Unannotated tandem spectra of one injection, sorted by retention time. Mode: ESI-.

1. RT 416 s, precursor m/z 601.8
mzs = [126.9]
intensities = [999]

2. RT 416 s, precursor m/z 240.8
mzs = [240.8]
intensities = [999]

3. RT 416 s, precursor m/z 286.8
mzs = [258.8, 287.2]
intensities = [950, 999]

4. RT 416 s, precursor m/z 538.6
mzs = [126.9]
intensities = [999]

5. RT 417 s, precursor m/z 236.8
mzs = [236.8, 237.0]
intensities = [870, 999]

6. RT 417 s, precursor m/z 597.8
mzs = [126.9, 221.0, 250.8, 472.7]
intensities = [999, 211, 330, 281]

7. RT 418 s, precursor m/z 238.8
mzs = [238.8]
intensities = [999]

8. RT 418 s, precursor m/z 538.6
mzs = [126.9, 250.8]
intensities = [999, 479]

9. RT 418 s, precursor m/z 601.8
mzs = [126.9, 298.8]
intensities = [999, 219]

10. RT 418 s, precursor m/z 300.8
mzs = [202.1]
intensities = [999]

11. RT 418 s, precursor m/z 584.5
mzs = [126.9, 221.2]
intensities = [999, 127]

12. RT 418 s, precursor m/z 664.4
mzs = [126.9, 238.7, 240.8]
intensities = [999, 187, 219]

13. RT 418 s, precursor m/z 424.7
mzs = [126.9]
intensities = [999]

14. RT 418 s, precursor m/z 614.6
mzs = [126.9, 190.9, 238.8, 240.8, 250.8, 252.8, 254.7, 276.8, 283.8, 285.8, 286.8, 298.8, 298.8, 300.8, 302.8, 380.7, 444.6, 540.6]
intensities = [751, 255, 169, 143, 342, 732, 300, 263, 394, 548, 150, 146, 248, 999, 237, 203, 199, 150]

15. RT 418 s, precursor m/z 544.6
mzs = [126.9, 467.2]
intensities = [999, 169]

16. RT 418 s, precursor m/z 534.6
mzs = [126.9, 392.8]
intensities = [999, 248]

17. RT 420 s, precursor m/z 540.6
mzs = [126.9, 194.0, 252.7]
intensities = [999, 912, 847]

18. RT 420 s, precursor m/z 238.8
mzs = [136.9, 221.1, 223.0, 238.8]
intensities = [758, 792, 655, 999]

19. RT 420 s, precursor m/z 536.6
mzs = [126.9]
intensities = [999]

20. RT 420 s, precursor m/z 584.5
mzs = [126.9]
intensities = [999]

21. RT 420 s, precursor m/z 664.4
mzs = [116.9, 126.9, 160.9]
intensities = [146, 999, 111]

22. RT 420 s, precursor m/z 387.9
mzs = [305.2]
intensities = [999]

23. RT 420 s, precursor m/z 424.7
mzs = [126.9, 266.8]
intensities = [999, 331]

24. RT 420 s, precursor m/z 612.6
mzs = [126.9, 238.8, 248.8, 250.8, 252.8, 283.8, 285.8, 285.8, 286.8, 298.8, 300.8, 324.9, 533.7]
intensities = [815, 312, 267, 815, 395, 248, 566, 318, 286, 414, 999, 235, 318]

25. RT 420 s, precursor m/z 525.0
mzs = [126.9]
intensities = [999]

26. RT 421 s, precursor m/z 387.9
mzs = [126.9]
intensities = [999]

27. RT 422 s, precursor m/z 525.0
mzs = [126.9]
intensities = [999]

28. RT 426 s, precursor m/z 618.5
mzs = [126.9, 300.8]
intensities = [999, 306]

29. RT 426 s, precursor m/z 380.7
mzs = [294.9]
intensities = [999]

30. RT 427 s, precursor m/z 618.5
mzs = [126.9]
intensities = [999]

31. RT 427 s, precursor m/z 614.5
mzs = [126.9, 238.8, 300.8]
intensities = [999, 401, 444]

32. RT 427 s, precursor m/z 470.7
mzs = [126.9, 470.7]
intensities = [999, 786]

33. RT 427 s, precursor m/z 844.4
mzs = [126.9, 153.5, 240.8, 270.8, 346.8, 348.8, 350.8, 351.8, 374.7, 388.8, 390.7, 392.7, 442.7, 490.6, 492.6, 494.6, 494.6, 762.4]
intensities = [200, 97, 89, 87, 240, 815, 999, 89, 143, 369, 474, 153, 127, 119, 468, 464, 87, 89]

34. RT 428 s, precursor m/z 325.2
mzs = [325.2]
intensities = [999]

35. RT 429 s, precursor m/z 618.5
mzs = [116.9, 126.9, 190.9, 192.9, 269.1, 325.2, 442.4]
intensities = [733, 999, 819, 744, 393, 436, 489]

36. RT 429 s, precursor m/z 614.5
mzs = [126.9, 190.9, 250.8, 286.8]
intensities = [999, 419, 446, 437]

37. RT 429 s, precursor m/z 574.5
mzs = [126.9, 252.0, 385.9]
intensities = [999, 376, 272]

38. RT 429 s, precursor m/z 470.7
mzs = [126.9, 267.8, 343.8, 470.7]
intensities = [999, 229, 160, 843]

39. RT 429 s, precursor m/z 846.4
mzs = [126.9, 216.8, 293.2, 348.8, 350.8, 352.8, 372.7, 374.7, 388.8, 390.7, 444.7, 470.7, 492.6, 494.6, 495.6, 496.6, 684.5]
intensities = [361, 268, 174, 830, 852, 375, 285, 196, 236, 464, 214, 290, 455, 999, 170, 232, 174]

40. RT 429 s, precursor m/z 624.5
mzs = [126.9, 186.9]
intensities = [999, 352]

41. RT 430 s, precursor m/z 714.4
mzs = [126.9, 190.9, 192.9, 193.9, 194.9, 248.8, 250.8, 252.8, 252.9, 286.8, 522.6, 616.5, 618.5, 620.5]
intensities = [999, 496, 906, 70, 47, 67, 120, 351, 42, 168, 42, 44, 61, 100]

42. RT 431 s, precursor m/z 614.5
mzs = [126.9, 190.9, 285.8]
intensities = [999, 373, 347]

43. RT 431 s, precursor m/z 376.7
mzs = [219.3]
intensities = [999]

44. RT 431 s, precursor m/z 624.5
mzs = [126.9]
intensities = [999]

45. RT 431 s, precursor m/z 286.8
mzs = [287.2]
intensities = [999]

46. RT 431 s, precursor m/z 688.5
mzs = [116.9, 126.9, 160.8, 190.9, 192.9, 248.8, 250.8, 250.8, 252.8, 284.8, 286.8, 362.7, 376.7, 378.7, 402.7, 520.6, 522.6, 616.5]
intensities = [37, 166, 33, 999, 476, 326, 402, 44, 103, 78, 45, 115, 108, 48, 36, 33, 73, 106]

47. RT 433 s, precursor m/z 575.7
mzs = [126.9, 224.0, 252.0, 253.0, 254.0, 332.0, 334.0, 411.9, 415.9]
intensities = [307, 254, 999, 127, 101, 159, 127, 125, 135]

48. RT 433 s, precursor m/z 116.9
mzs = [116.9]
intensities = [999]

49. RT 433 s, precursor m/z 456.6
mzs = [126.9]
intensities = [999]

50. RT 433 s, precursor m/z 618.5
mzs = [126.9, 184.2, 190.9, 192.9, 286.9]
intensities = [999, 262, 446, 375, 244]

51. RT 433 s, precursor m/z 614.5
mzs = [126.9, 190.9, 446.6]
intensities = [902, 999, 644]

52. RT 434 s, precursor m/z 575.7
mzs = [126.9, 224.0, 252.0, 332.0, 413.9, 415.9]
intensities = [313, 343, 999, 180, 376, 188]

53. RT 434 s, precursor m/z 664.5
mzs = [126.9, 260.8]
intensities = [999, 100]

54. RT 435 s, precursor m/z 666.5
mzs = [126.9, 230.8, 482.1]
intensities = [999, 102, 76]

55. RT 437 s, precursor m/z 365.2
mzs = [248.1, 305.2, 365.2]
intensities = [441, 616, 999]

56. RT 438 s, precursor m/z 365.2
mzs = [180.1, 211.5, 248.1, 259.1, 265.2, 365.2, 365.2]
intensities = [999, 268, 660, 256, 862, 303, 701]

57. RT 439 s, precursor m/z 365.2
mzs = [180.1, 219.1, 248.1, 249.1, 265.2, 266.2, 305.2, 365.2]
intensities = [999, 107, 605, 92, 625, 107, 203, 947]

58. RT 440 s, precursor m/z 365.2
mzs = [180.1, 248.1, 249.1, 265.2, 305.2, 309.1, 365.2, 365.2]
intensities = [637, 893, 82, 449, 155, 131, 137, 999]

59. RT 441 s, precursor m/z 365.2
mzs = [180.1, 181.1, 192.7, 220.1, 233.1, 248.1, 249.1, 265.2, 305.2, 365.2, 365.2]
intensities = [368, 186, 136, 129, 139, 773, 173, 508, 126, 143, 999]

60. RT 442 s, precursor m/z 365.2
mzs = [180.1, 248.1, 249.1, 265.2, 266.2, 305.2, 365.2]
intensities = [380, 999, 217, 754, 139, 302, 825]

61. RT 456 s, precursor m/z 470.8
mzs = [126.9, 344.8, 346.8, 470.8]
intensities = [430, 625, 999, 368]

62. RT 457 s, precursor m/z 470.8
mzs = [126.9, 344.8, 346.8, 470.8]
intensities = [917, 999, 937, 227]

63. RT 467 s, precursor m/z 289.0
mzs = [126.9, 242.2]
intensities = [999, 134]

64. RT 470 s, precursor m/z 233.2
mzs = [233.2, 233.2]
intensities = [999, 77]

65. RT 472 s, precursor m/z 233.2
mzs = [103.1, 233.2]
intensities = [36, 999]

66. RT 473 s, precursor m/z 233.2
mzs = [233.2]
intensities = [999]

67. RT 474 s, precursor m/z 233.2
mzs = [233.2]
intensities = [999]

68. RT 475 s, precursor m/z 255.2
mzs = [255.2]
intensities = [999]

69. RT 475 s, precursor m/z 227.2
mzs = [188.9]
intensities = [999]

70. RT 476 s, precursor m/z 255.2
mzs = [255.2]
intensities = [999]

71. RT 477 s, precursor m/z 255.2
mzs = [123.0, 255.2]
intensities = [103, 999]

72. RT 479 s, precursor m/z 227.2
mzs = [188.9, 227.2]
intensities = [56, 999]

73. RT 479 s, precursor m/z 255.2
mzs = [255.2]
intensities = [999]

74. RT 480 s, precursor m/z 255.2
mzs = [255.2]
intensities = [999]

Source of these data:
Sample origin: Asparagopsis taxiformis
Mass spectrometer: Bruker timsTOF
Time: Summer
Material: gametophyte thalli
Sampling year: 2023
Sample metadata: fractiontype: D'
Study: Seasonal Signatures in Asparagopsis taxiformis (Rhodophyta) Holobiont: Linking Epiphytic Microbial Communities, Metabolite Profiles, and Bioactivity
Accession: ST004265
